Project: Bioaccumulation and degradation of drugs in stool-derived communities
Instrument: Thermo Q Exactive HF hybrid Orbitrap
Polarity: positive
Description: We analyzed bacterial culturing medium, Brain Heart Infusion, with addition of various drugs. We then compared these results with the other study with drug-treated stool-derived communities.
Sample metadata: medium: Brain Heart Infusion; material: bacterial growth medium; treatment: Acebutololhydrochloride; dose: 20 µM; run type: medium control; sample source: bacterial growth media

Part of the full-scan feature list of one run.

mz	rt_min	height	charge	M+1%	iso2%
418.1458	2.57	4.8e5	-	-	-
197.0534	2.57	4.6e5	-	-	-
143.1180	2.57	4.5e5	-	-	-
171.1130	2.57	3.5e5	-	-	-
225.0983	2.58	4.0e6	-	-	-
312.1531	2.58	3.4e6	-	-	-
316.1368	2.58	3.2e6	-	-	-
371.2290	2.58	2.8e6	1	19	-
229.1184	2.58	2.7e6	-	-	-
365.1800	2.58	1.6e6	-	-	-
327.1164	2.58	1.6e6	-	-	-
84.0812	2.58	1.5e6	-	-	-
628.3304	2.58	1.1e6	-	-	-
379.1956	2.58	1.1e6	-	-	-
198.0974	2.58	1.1e6	-	-	-
381.2113	2.58	9.6e5	-	-	-
553.3345	2.58	9.5e5	1	31	-
518.2459	2.58	9.3e5	-	-	-
245.1497	2.58	8.8e5	-	-	-
326.1823	2.58	8.6e5	-	-	-
153.0659	2.58	8.4e5	-	-	-
510.2327	2.58	7.9e5	-	-	-
326.1692	2.58	7.9e5	-	-	-
405.2125	2.58	7.4e5	-	-	-
650.3114	2.58	7.3e5	-	-	-
244.0795	2.58	6.9e5	-	-	-
280.1293	2.58	6.7e5	-	-	-
575.3161	2.58	6.5e5	-	-	-
244.0929	2.58	6.4e5	-	-	-
212.0918	2.58	5.7e5	-	-	-
358.1974	2.58	5.3e5	-	-	-
462.2337	2.58	4.7e5	-	-	-
273.1446	2.58	4.1e5	-	-	-
370.1413	2.58	3.9e5	-	-	-
367.1957	2.58	3.9e5	-	-	-
429.1979	2.58	3.6e5	-	-	-
706.3748	2.59	4.5e6	1	40	-
252.1092	2.59	4.5e6	-	-	-
356.1454	2.59	3.6e6	1	16	-
329.1819	2.59	2.5e6	1	20	-
295.1290	2.59	2.4e6	-	-	-
281.0743	2.59	2.1e6	-	-	-
130.0500	2.59	1.9e6	-	-	-
354.1644	2.59	1.8e6	-	-	-
148.0969	2.59	1.8e6	-	-	-
325.1485	2.59	1.7e6	-	-	-
607.3061	2.59	1.5e6	1	43	-
330.1299	2.59	1.5e6	-	-	-
276.1444	2.59	1.4e6	-	-	-
378.1274	2.59	1.4e6	-	-	-
359.2290	2.59	1.3e6	-	-	-
557.8189	2.59	1.2e6	2	94	-
342.1641	2.59	1.2e6	-	-	-
472.2049	2.59	1.1e6	-	-	-
236.9982	2.59	1.0e6	-	-	-
334.1974	2.59	9.5e5	-	-	-
463.2167	2.59	8.9e5	-	-	-
368.1802	2.59	8.8e5	-	-	-
174.0874	2.59	8.2e5	-	-	-
421.2561	2.59	7.9e5	-	-	-
452.2483	2.59	7.9e5	-	-	-
281.1134	2.59	7.6e5	-	-	-
477.2375	2.59	7.5e5	-	-	-
324.1554	2.59	7.3e5	-	-	-
291.1745	2.59	7.2e5	-	-	-
347.1563	2.59	7.1e5	-	-	-
339.1648	2.59	6.6e5	-	-	-
383.2290	2.59	5.8e5	-	-	-
215.0163	2.59	5.7e5	-	-	-
353.1804	2.59	4.9e5	-	-	-
742.3979	2.59	4.8e5	-	-	-
173.1286	2.59	4.5e5	-	-	-
208.1809	2.59	4.5e5	-	-	-
329.2185	2.59	4.3e5	-	-	-
451.2169	2.59	4.3e5	-	-	-
389.2402	2.59	4.0e5	-	-	-
350.1718	2.59	3.9e5	-	-	-
579.3126	2.59	3.8e5	-	-	-
253.1185	2.60	4.4e6	1	12	-
488.2511	2.60	3.9e6	1	25	-
346.1976	2.60	3.6e6	1	12	-
690.3437	2.60	2.4e6	1	33	-
330.1661	2.60	1.9e6	-	-	-
728.3052	2.60	1.9e6	1	37	-
310.1761	2.60	1.4e6	-	-	-
128.0708	2.60	1.3e6	-	-	-
291.1552	2.60	1.0e6	-	-	-
430.2663	2.60	1.0e6	-	-	-
479.2979	2.60	7.9e5	-	-	-
561.2855	2.60	7.2e5	-	-	-
111.5896	2.60	7.1e5	-	-	-
377.1926	2.60	6.0e5	-	-	-
417.2343	2.60	5.9e5	-	-	-
375.2241	2.60	5.6e5	-	-	-
235.1191	2.60	5.1e5	-	-	-
304.1698	2.60	4.5e5	-	-	-
224.0918	2.60	4.3e5	-	-	-
160.0969	2.60	3.9e5	-	-	-
425.2148	2.60	3.8e5	-	-	-
305.1346	2.60	3.5e5	-	-	-
456.2565	2.60	3.3e5	-	-	-
139.0978	2.60	3.3e5	-	-	-
361.1968	2.60	3.3e5	-	-	-
134.0813	2.60	4.0e6	-	-	-
207.0799	2.60	3.5e6	-	-	-
251.1062	2.60	2.7e6	-	-	-
603.3137	2.60	2.5e6	1	34	12
345.2134	2.60	1.7e6	-	-	-
102.0553	2.60	1.5e6	-	-	-
664.3277	2.60	1.3e6	1	41	-
213.1234	2.60	1.2e6	-	-	-
395.2027	2.60	1.1e6	-	-	-
776.3467	2.60	1.1e6	1	43	-
447.2595	2.60	8.7e5	-	-	-
470.3338	2.60	7.0e5	-	-	-
333.1558	2.60	6.2e5	-	-	-
422.2139	2.60	5.7e5	-	-	-
474.2563	2.60	4.9e5	-	-	-
88.0761	2.60	4.4e5	-	-	-
423.2229	2.60	4.1e5	-	-	-
352.1798	2.60	3.8e5	-	-	-
180.0866	2.60	3.7e5	-	-	-
227.1390	2.60	3.7e5	-	-	-
454.2661	2.61	3.0e6	1	22	-
343.1977	2.61	2.4e6	1	18	-
190.1074	2.61	2.0e6	-	-	-
197.0895	2.61	1.9e6	-	-	-
391.1976	2.61	1.5e6	-	-	-
148.0427	2.61	1.2e6	-	-	-
471.1889	2.61	1.1e6	-	-	-
337.1608	2.61	1.0e6	-	-	-
157.0972	2.61	9.9e5	-	-	-
366.1650	2.61	8.4e5	-	-	-
365.1923	2.61	7.8e5	-	-	-
401.2393	2.61	5.9e5	-	-	-
429.2343	2.61	5.7e5	-	-	-
739.4343	2.61	5.3e5	-	-	-
527.3190	2.61	4.8e5	-	-	-
284.1606	2.61	4.0e5	-	-	-
129.1024	2.61	3.8e6	-	-	-
304.1866	2.61	2.9e6	1	14	-
578.2491	2.61	2.5e6	1	18	-
387.2714	2.61	2.4e6	1	24	-
401.2872	2.61	2.3e6	1	24	-
302.1711	2.61	1.9e6	-	-	-
373.2083	2.61	1.3e6	-	-	-
316.1870	2.61	1.1e6	-	-	-
594.3242	2.61	1.0e6	-	-	-
413.2394	2.61	8.8e5	-	-	-
368.2294	2.61	8.3e5	-	-	-
471.2203	2.61	7.9e5	-	-	-
447.2445	2.61	7.6e5	-	-	-
568.2728	2.61	6.9e5	-	-	-
435.2457	2.61	6.6e5	-	-	-
405.1802	2.61	6.1e5	-	-	-
210.0762	2.61	6.0e5	-	-	-
446.2615	2.61	5.2e5	-	-	-
240.1342	2.61	4.7e5	-	-	-
148.0605	2.61	4.7e5	-	-	-
557.3296	2.61	4.0e5	-	-	-
169.0972	2.62	4.4e6	1	9	-
283.1272	2.62	3.5e6	1	12	-
127.0503	2.62	3.0e6	-	-	-
385.2195	2.62	2.7e6	-	-	-
351.1763	2.62	2.7e6	-	-	-
258.1449	2.62	2.6e6	-	-	-
285.1444	2.62	1.1e6	-	-	-
355.1976	2.62	1.0e6	-	-	-
632.3228	2.62	9.0e5	-	-	-
152.0706	2.62	8.8e5	-	-	-
112.0997	2.62	8.5e5	-	-	-
366.1777	2.62	7.7e5	-	-	-
288.1191	2.62	6.6e5	-	-	-
471.2564	2.62	6.2e5	-	-	-
65.2865	2.62	6.2e5	-	-	-
176.1048	2.62	5.5e5	-	-	-
821.3864	2.62	5.1e5	-	-	-
784.9389	2.62	4.7e5	2	102	-
419.2441	2.62	4.4e5	-	-	-
472.2770	2.62	4.1e5	-	-	-
272.1242	2.62	3.5e5	-	-	-
312.1111	2.63	3.1e6	1	11	-
247.1401	2.63	2.9e6	-	-	-
407.2287	2.63	2.0e6	1	22	-
336.1588	2.63	1.4e6	-	-	-
506.2987	2.63	1.3e6	1	31	-
521.2823	2.63	1.2e6	-	-	-
477.2195	2.63	1.0e6	-	-	-
319.1697	2.63	9.4e5	-	-	-
65.2854	2.63	8.6e5	-	-	-
776.4255	2.63	8.2e5	2	78	-
520.2978	2.63	7.9e5	-	-	-
409.1819	2.63	7.8e5	-	-	-
513.3028	2.63	6.5e5	-	-	-
314.1347	2.63	6.4e5	-	-	-
256.1294	2.63	5.7e5	-	-	-
310.1399	2.63	4.9e5	-	-	-
663.3827	2.63	4.8e5	-	-	-
122.0813	2.63	4.6e5	-	-	-
253.1126	2.63	4.4e5	-	-	-
435.2717	2.63	4.4e5	-	-	-
213.0872	2.63	4.1e5	-	-	-
856.4413	2.64	4.7e6	1	44	13
320.1817	2.64	4.6e6	1	16	-
279.1374	2.64	4.6e6	-	-	-
277.0853	2.64	4.2e6	-	-	-
303.1453	2.64	4.0e6	1	26	-
578.2854	2.64	2.9e6	1	30	-
763.9136	2.64	1.7e6	2	84	-
761.4362	2.64	1.1e6	2	103	-
878.4229	2.64	1.1e6	-	-	-
408.1981	2.64	9.9e5	-	-	-
265.1219	2.64	7.7e5	-	-	-
430.3025	2.64	6.7e5	-	-	-
484.3247	2.64	5.5e5	-	-	-
352.1516	2.64	5.2e5	-	-	-
367.1707	2.64	5.0e5	-	-	-
329.1455	2.64	4.8e5	-	-	-
500.2716	2.64	4.3e5	-	-	-
849.4309	2.64	4.1e5	-	-	-
171.1129	2.64	3.9e5	-	-	-
391.2358	2.64	3.6e5	-	-	-
220.1312	2.64	3.5e5	-	-	-
280.0906	2.64	1.6e6	-	-	-
393.2496	2.64	9.7e5	-	-	-
201.1233	2.64	8.6e5	-	-	-
341.1822	2.64	8.5e5	-	-	-
171.0765	2.64	7.9e5	-	-	-
403.2187	2.64	7.3e5	-	-	-
241.0818	2.64	6.9e5	-	-	-
535.2502	2.64	6.0e5	-	-	-
626.8685	2.64	5.5e5	-	-	-
444.2090	2.64	4.7e5	-	-	-
204.0866	2.64	4.6e5	-	-	-
355.1610	2.64	4.5e5	-	-	-
228.0979	2.64	4.0e5	-	-	-
376.1537	2.64	3.8e5	-	-	-
351.1650	2.64	3.6e5	-	-	-
237.0904	2.65	3.9e6	-	-	-
337.6791	2.65	2.3e6	2	35	-
504.2463	2.65	1.8e6	1	25	-
282.1425	2.65	1.7e6	-	-	-
433.1933	2.65	9.4e5	-	-	-
310.1674	2.65	9.4e5	-	-	-
259.1289	2.65	9.0e5	-	-	-
74.9268	2.65	8.3e5	-	-	-
340.1984	2.65	5.7e5	-	-	-
114.1028	2.65	5.2e5	-	-	-
687.4028	2.65	4.5e5	-	-	-
74.9282	2.65	4.2e5	-	-	-
110.0603	2.65	4.0e5	-	-	-
211.1056	2.65	4.0e5	-	-	-
272.1718	2.65	3.9e5	-	-	-
276.1555	2.65	4.7e6	1	11	-
239.1027	2.65	4.6e6	1	13	-
130.0864	2.65	3.6e6	-	-	-
112.0759	2.65	2.8e6	-	-	-
158.0812	2.65	2.5e6	-	-	-
347.1562	2.65	2.0e6	-	-	-
350.1379	2.65	1.6e6	-	-	-
84.0812	2.65	1.6e6	-	-	-
436.2165	2.65	1.5e6	-	-	-
528.2664	2.65	1.5e6	1	43	-
559.3204	2.65	1.4e6	-	-	-
400.2189	2.65	1.3e6	-	-	-
239.1502	2.65	1.2e6	-	-	-
194.1652	2.65	1.2e6	-	-	-
104.5818	2.65	1.1e6	-	-	-
198.0735	2.65	1.1e6	-	-	-
216.0979	2.65	1.0e6	-	-	-
447.2276	2.65	9.5e5	-	-	-
300.1667	2.65	7.7e5	-	-	-
445.2294	2.65	7.5e5	-	-	-
147.0764	2.65	7.2e5	-	-	-
65.0394	2.65	6.7e5	-	-	-
400.1983	2.65	6.3e5	-	-	-
234.1449	2.65	5.7e5	-	-	-
265.0584	2.65	5.5e5	-	-	-
107.0610	2.65	5.5e5	-	-	-
547.2514	2.65	4.8e5	-	-	-
159.1129	2.65	4.7e5	-	-	-
177.0886	2.65	4.4e5	-	-	-
126.0915	2.65	4.4e5	-	-	-
315.1553	2.65	4.2e5	-	-	-
288.1667	2.65	3.8e5	-	-	-
168.5850	2.65	3.7e5	-	-	-
712.3078	2.65	3.4e5	-	-	-
107.0632	2.65	3.4e5	-	-	-
363.1962	2.65	3.3e5	-	-	-
331.1977	2.66	3.9e6	1	18	-
133.0739	2.66	1.7e6	-	-	-
254.1862	2.66	1.1e6	-	-	-
114.0664	2.66	7.2e5	-	-	-
298.1378	2.66	6.1e5	-	-	-
852.4980	2.66	5.4e5	-	-	-
215.1027	2.66	5.3e5	-	-	-
812.4514	2.66	4.0e5	-	-	-
472.3246	2.66	3.8e5	-	-	-
421.2290	2.66	3.7e5	-	-	-
269.1243	2.66	3.4e5	-	-	-
267.1089	2.67	4.7e6	1	11	-
619.3275	2.67	2.1e6	1	32	-
264.1013	2.67	1.9e6	-	-	-
458.2613	2.67	1.5e6	-	-	-
374.1380	2.67	1.2e6	-	-	-
164.0918	2.67	9.8e5	-	-	-
475.2522	2.67	6.9e5	-	-	-
531.2782	2.67	6.8e5	-	-	-
342.2138	2.67	6.7e5	-	-	-
433.2294	2.67	6.3e5	-	-	-
254.1113	2.67	6.1e5	-	-	-
131.0817	2.67	5.9e5	-	-	-
773.4302	2.67	4.5e5	-	-	-
129.0548	2.67	4.4e5	-	-	-
444.3180	2.67	3.9e5	-	-	-
61.7825	2.67	3.5e5	-	-	-
111.0443	2.67	3.5e5	-	-	-
183.1130	2.67	3.4e5	-	-	-
359.2654	2.67	4.0e6	1	20	-
198.0874	2.67	3.9e6	-	-	-
527.2465	2.67	2.8e6	1	22	-
279.1010	2.67	2.6e6	-	-	-
465.2821	2.67	1.7e6	1	26	-
401.2032	2.67	1.6e6	-	-	-
366.1637	2.67	1.6e6	-	-	-
488.2721	2.67	1.0e6	-	-	-
195.1130	2.67	7.9e5	-	-	-
340.1497	2.67	7.4e5	-	-	-
687.3566	2.67	6.9e5	-	-	-
412.1832	2.67	6.4e5	-	-	-
275.1240	2.67	6.2e5	-	-	-
407.2655	2.67	5.7e5	-	-	-
590.3027	2.67	5.6e5	-	-	-
266.1600	2.67	5.6e5	-	-	-
464.2143	2.67	5.2e5	-	-	-
255.1453	2.67	5.2e5	-	-	-
86.0443	2.67	5.0e5	-	-	-
458.3089	2.67	4.8e5	-	-	-
615.3355	2.67	4.8e5	-	-	-
498.3397	2.67	3.5e5	-	-	-
373.2810	2.68	3.3e6	1	20	-
281.1133	2.68	2.2e6	-	-	-
157.0608	2.68	1.9e6	-	-	-
562.2540	2.68	1.7e6	-	-	-
262.1287	2.68	1.5e6	-	-	-
230.1136	2.68	1.3e6	-	-	-
370.2086	2.68	6.5e5	-	-	-
242.1135	2.68	5.9e5	-	-	-
291.1552	2.68	5.1e5	-	-	-
511.2875	2.68	4.1e5	-	-	-
767.3575	2.68	3.9e5	-	-	-
549.2279	2.68	3.6e5	-	-	-
327.0082	2.68	3.4e5	-	-	-
149.0234	2.68	3.3e5	-	-	-
306.1660	2.69	4.3e6	1	11	-
277.1396	2.69	1.7e6	-	-	-
268.1269	2.69	1.6e6	-	-	-
388.1352	2.69	1.2e6	-	-	-
546.2767	2.69	1.1e6	-	-	-
133.0609	2.69	9.9e5	-	-	-
325.1489	2.69	9.7e5	-	-	-
589.3191	2.69	8.8e5	-	-	-
382.2449	2.69	8.7e5	-	-	-
314.1711	2.69	6.9e5	-	-	-
388.2075	2.69	6.4e5	-	-	-
459.2448	2.69	6.3e5	-	-	-
339.1651	2.69	5.2e5	-	-	-
61.5356	2.69	5.0e5	-	-	-
524.2464	2.69	4.5e5	-	-	-
182.9852	2.69	4.4e5	-	-	-
857.4245	2.69	4.4e5	-	-	-
308.1273	2.69	4.2e5	-	-	-
61.5365	2.69	4.1e5	-	-	-
691.3778	2.69	3.8e5	-	-	-
317.1820	2.69	4.7e6	1	13	-
497.2722	2.69	4.3e6	1	23	-
290.1711	2.69	3.9e6	1	14	-
528.2304	2.69	2.4e6	1	40	-
423.1979	2.69	2.3e6	1	22	-
280.2021	2.69	1.8e6	-	-	-
271.1289	2.69	1.7e6	-	-	-
233.1498	2.69	1.4e6	-	-	-
374.2035	2.69	1.4e6	-	-	-
527.2820	2.69	9.3e5	-	-	-
276.1379	2.69	8.6e5	-	-	-
565.2616	2.69	7.5e5	-	-	-
491.2832	2.69	7.2e5	-	-	-
499.2880	2.69	6.9e5	-	-	-
415.2190	2.69	6.9e5	-	-	-
508.2395	2.69	6.5e5	-	-	-
385.2082	2.69	5.9e5	-	-	-
202.1227	2.69	5.1e5	-	-	-
372.1881	2.69	3.8e5	-	-	-
421.2086	2.69	3.6e5	-	-	-
437.2032	2.70	4.2e6	1	26	-
375.1874	2.70	2.0e6	-	-	-
472.2397	2.70	9.0e5	-	-	-
363.1513	2.70	8.1e5	-	-	-
67.2894	2.70	8.1e5	-	-	-
418.2294	2.70	7.6e5	-	-	-
